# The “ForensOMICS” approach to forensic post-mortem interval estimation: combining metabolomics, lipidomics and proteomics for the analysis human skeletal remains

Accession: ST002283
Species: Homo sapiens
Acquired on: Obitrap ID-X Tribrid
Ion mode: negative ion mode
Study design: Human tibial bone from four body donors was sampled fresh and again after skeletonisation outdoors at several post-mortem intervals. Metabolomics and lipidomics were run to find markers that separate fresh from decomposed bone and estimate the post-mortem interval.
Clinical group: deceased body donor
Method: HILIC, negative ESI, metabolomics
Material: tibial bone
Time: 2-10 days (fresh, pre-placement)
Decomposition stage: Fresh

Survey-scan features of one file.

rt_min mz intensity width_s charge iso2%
9.25 997.731 9.9e4 24 1 -
9.25 964.629 9.0e4 5 1 -
9.25 992.740 6.2e4 21 - -
9.25 925.730 6.0e4 8 1 -
9.25 942.723 5.5e4 14 - -
9.25 694.538 3.8e4 76 - -
9.25 830.535 3.6e4 18 - -
9.25 914.662 2.8e4 3 - -
9.26 1015.739 9.3e4 34 - -
9.26 726.384 5.8e4 24 - -
9.26 673.392 5.7e4 9 - -
9.26 703.597 5.4e4 4 - -
9.26 648.591 4.3e4 5 - -
9.26 650.367 4.1e4 9 - -
9.26 752.409 3.2e4 35 - -
9.26 736.552 2.8e4 6 - -
9.27 612.547 1.0e5 5 1 34
9.27 965.723 8.1e4 17 1 -
9.27 1041.755 4.7e4 12 - -
9.27 1023.747 4.3e4 29 - -
9.27 823.644 3.3e4 4 - -
9.27 790.403 3.0e4 3 - -
9.27 1032.618 2.8e4 5 - -
9.28 969.645 6.0e4 6 1 -
9.28 963.630 4.0e4 6 - -
9.28 1113.736 3.1e4 13 1 -
9.28 773.647 2.7e4 2 - -
9.29 1045.749 1.1e5 14 1 30
9.29 873.694 5.5e4 12 - -
9.29 674.489 5.1e4 4 - -
9.29 727.387 3.9e4 36 - -
9.29 401.923 3.4e4 28 - -
9.29 724.870 3.0e4 13 - -
9.29 970.743 2.9e4 14 - -
9.30 672.492 3.5e4 6 - -
9.30 702.807 2.7e4 9 - -
9.31 991.739 1.0e5 21 - -
9.31 677.581 9.3e4 5 1 -
9.31 724.522 6.5e4 5 1 85
9.31 644.594 5.5e4 6 - -
9.31 748.560 4.9e4 5 - -
9.31 640.623 4.2e4 5 - -
9.31 704.547 3.0e4 6 - -
9.31 686.583 2.9e4 3 - -
9.31 776.811 2.8e4 11 - -
9.31 674.393 2.7e4 24 - -
9.32 802.584 6.4e4 22 - -
9.32 784.610 5.3e4 4 - -
9.32 656.883 5.2e4 13 - -
9.32 820.558 4.0e4 4 - -
9.32 592.563 3.9e4 5 - -
9.32 685.502 2.7e4 5 - -
9.33 756.579 4.8e4 6 1 -
9.33 700.607 3.8e4 6 - -
9.34 826.579 5.2e4 6 1 -
9.35 1018.756 4.5e4 16 - -
9.36 785.648 6.2e4 5 - -
9.36 670.597 5.8e4 6 1 -
9.36 1117.620 5.2e4 6 1 -
9.36 862.661 3.3e4 5 - -
9.37 1043.616 5.7e4 5 1 -
9.37 1111.602 4.9e4 6 1 -
9.38 1049.633 1.1e5 5 1 22
9.38 835.645 9.4e4 4 1 48
9.38 703.596 9.0e4 4 1 -
9.38 903.630 8.5e4 4 1 32
9.38 975.629 7.3e4 6 1 -
9.38 971.618 6.0e4 5 - -
9.38 1039.605 4.0e4 5 - -
9.38 1185.607 3.6e4 5 - -
9.38 1179.590 2.8e4 5 - -
9.39 1001.759 1.2e5 25 1 -
9.39 786.650 3.9e4 7 - -
9.39 716.617 3.5e4 6 1 -
9.40 574.847 3.1e4 16 - -
9.40 700.504 3.1e4 4 - -
9.40 1019.767 3.0e4 8 - -
9.41 1027.775 4.3e4 38 - -
9.41 856.683 3.8e4 4 - -
9.42 482.331 7.4e4 29 - -
9.42 881.666 6.5e4 11 1 -
9.42 1025.761 6.1e4 21 - -
9.42 776.811 3.6e4 16 - -
9.43 875.683 5.5e4 6 1 -
9.43 757.621 3.8e4 5 - -
9.43 1024.752 3.1e4 34 - -
9.44 444.889 3.7e4 19 - -
9.44 747.427 3.2e4 17 - -
9.44 1028.779 2.8e4 35 - -
9.44 430.858 2.8e4 36 - -
9.44 714.841 2.8e4 14 - -
9.44 560.884 2.7e4 20 - -
9.45 442.892 1.0e5 31 - -
9.45 892.676 3.9e4 5 - -
9.45 468.895 2.8e4 16 - -
9.46 439.282 7.3e4 19 - -
9.46 830.669 6.1e4 5 - -
9.46 566.832 6.0e4 8 - -
9.46 1003.774 5.2e4 24 - -
9.46 370.885 4.0e4 17 - -
9.46 684.337 3.9e4 29 - -
9.46 1026.764 3.5e4 26 - -
9.46 376.902 3.3e4 25 - -
9.46 395.907 3.2e4 31 - -
9.46 630.808 2.9e4 17 - -
9.47 436.875 8.5e4 32 - -
9.47 718.853 6.3e4 30 - -
9.47 634.820 3.8e4 11 - -
9.47 524.038 3.4e4 4 - -
9.47 1044.756 3.3e4 5 1 -
9.47 530.885 3.2e4 4 - -
9.48 650.866 1.1e5 30 - -
9.48 1007.770 8.8e4 15 1 -
9.48 510.879 8.5e4 30 - -
9.48 483.326 8.1e4 30 1 -
9.48 578.866 6.4e4 19 - -
9.48 780.823 4.6e4 27 - -
9.48 562.821 3.6e4 14 - -
9.48 438.872 3.3e4 30 - -
9.48 570.841 3.1e4 15 - -
9.48 598.852 2.9e4 18 - -
9.48 364.876 2.9e4 14 - -
9.49 693.537 8.8e4 91 - -
9.49 640.837 6.5e4 16 - -
9.50 588.895 1.0e5 30 - -
9.50 572.850 1.0e5 21 - -
9.50 504.863 9.1e4 31 - -
9.50 893.662 9.1e4 9 1 -
9.50 667.605 7.2e4 8 - -
9.50 675.388 5.8e4 16 - -
9.50 656.573 5.2e4 9 - -
9.50 494.834 3.6e4 13 - -
9.50 458.860 3.2e4 34 - -
9.50 409.289 3.0e4 12 - -
9.50 488.890 2.7e4 7 - -
9.51 508.874 1.3e5 33 - -
9.51 374.905 9.6e4 32 - -
9.51 466.301 4.0e4 15 - -
9.51 506.860 3.7e4 18 - -
9.51 638.829 3.6e4 12 - -
9.51 945.644 3.2e4 9 - -
9.51 430.926 3.1e4 32 - -
9.51 441.279 3.0e4 27 - -
9.51 464.876 3.0e4 19 - -
9.51 463.894 2.7e4 15 - -
9.52 973.729 1.3e5 27 1 -
9.52 394.261 1.0e5 36 - -
9.52 778.615 6.9e4 5 1 -
9.52 702.807 3.7e4 15 - -
9.52 1148.696 2.9e4 5 - -
9.53 630.557 1.3e5 5 1 29
9.53 727.618 1.2e5 6 1 -
9.53 874.696 1.1e5 6 1 -
9.53 1154.711 8.9e4 5 1 -
9.53 657.576 8.0e4 5 1 -
9.53 1033.787 7.5e4 15 1 37
9.53 877.551 5.6e4 10 1 -
9.53 412.121 5.1e4 35 - -
9.53 1076.695 4.2e4 6 1 -
9.53 492.896 3.7e4 11 - -
9.53 786.840 3.5e4 28 - -
9.53 864.665 3.4e4 3 - -
9.53 515.894 3.3e4 21 - -
9.53 432.863 3.1e4 30 - -
9.54 796.594 1.2e5 17 - -
9.54 822.610 8.3e4 16 1 65
9.54 947.710 8.0e4 25 1 -
9.54 713.413 7.6e4 34 - -
9.54 681.506 7.1e4 18 - -
9.54 740.638 6.9e4 6 1 -
9.54 756.545 6.2e4 10 1 -
9.54 972.720 6.0e4 9 - -
9.54 907.684 5.3e4 5 1 68
9.54 895.659 5.1e4 10 - -
9.54 606.322 4.7e4 10 - -
9.54 919.596 4.7e4 11 - -
9.54 683.504 3.2e4 18 - -
9.54 789.474 3.1e4 31 - -
9.54 469.911 2.8e4 15 - -
9.54 685.339 2.7e4 4 - -
9.55 910.657 8.7e4 5 1 28
9.55 1009.770 4.8e4 14 1 -
9.55 965.762 4.5e4 17 1 -
9.55 631.345 3.4e4 28 - -
9.55 709.361 3.3e4 11 - -
9.56 832.641 1.1e5 5 - -
9.56 368.888 9.7e4 32 - -
9.56 654.577 4.2e4 2 - -
9.56 370.242 3.8e4 35 - -
9.56 763.457 3.5e4 31 - -
9.57 693.620 1.3e5 6 - -
9.57 991.778 1.0e5 16 1 -
9.57 644.849 8.8e4 31 - -
9.57 674.583 8.8e4 4 1 39
9.57 709.612 8.0e4 5 - -
9.57 712.836 7.1e4 29 - -
9.57 662.607 6.1e4 4 1 -
9.57 717.613 4.3e4 4 - -
9.57 699.587 4.1e4 6 - -
9.57 426.846 2.9e4 17 - -
